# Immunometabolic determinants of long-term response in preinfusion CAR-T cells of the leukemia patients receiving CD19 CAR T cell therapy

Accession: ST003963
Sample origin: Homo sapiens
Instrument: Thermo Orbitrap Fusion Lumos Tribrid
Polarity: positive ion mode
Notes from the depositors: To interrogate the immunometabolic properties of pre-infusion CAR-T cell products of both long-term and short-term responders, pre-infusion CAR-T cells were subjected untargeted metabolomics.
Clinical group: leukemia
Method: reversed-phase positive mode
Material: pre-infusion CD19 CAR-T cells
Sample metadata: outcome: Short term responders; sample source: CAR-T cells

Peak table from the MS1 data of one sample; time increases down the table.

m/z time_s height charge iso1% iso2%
139.0753 15 1.0e6 - - -
155.1067 15 7.8e5 - - -
125.0363 15 7.8e5 - - -
329.0053 15 6.5e5 1 15 -
169.0859 15 6.3e5 - - -
131.0523 15 5.9e5 - - -
197.1537 15 5.7e5 - - -
157.0859 15 5.7e5 - - -
116.0705 15 4.6e5 - - -
183.1381 15 4.3e5 - - -
183.1745 15 4.1e5 - - -
201.1234 15 3.9e5 - - -
185.1174 15 3.1e5 - - -
521.1370 15 3.1e5 - - -
169.1587 15 2.8e5 - - -
179.1432 15 2.7e5 - - -
213.1485 15 2.5e5 - - -
163.0753 15 2.4e5 - - -
172.0604 15 2.1e5 - - -
209.1536 15 2.1e5 - - -
148.0394 15 2.0e5 - - -
310.1147 15 2.0e5 - - -
463.1473 15 1.9e5 - - -
168.0655 16 2.6e5 - - -
108.0444 16 3.5e5 - - -
147.0441 16 1.6e5 - - -
270.9754 16 1.5e5 - - -
431.0689 16 1.4e5 - - -
137.1324 17 1.2e6 - - -
115.0753 17 8.9e5 - - -
145.0680 17 5.7e5 - - -
183.1017 17 3.7e5 - - -
155.0452 17 2.3e5 - - -
202.1073 17 1.5e5 - - -
181.1588 18 4.9e5 - - -
129.0546 18 4.7e5 - - -
171.1015 18 4.3e5 - - -
200.1727 18 2.2e5 - - -
118.0498 18 1.9e5 - - -
130.0079 18 4.9e5 - - -
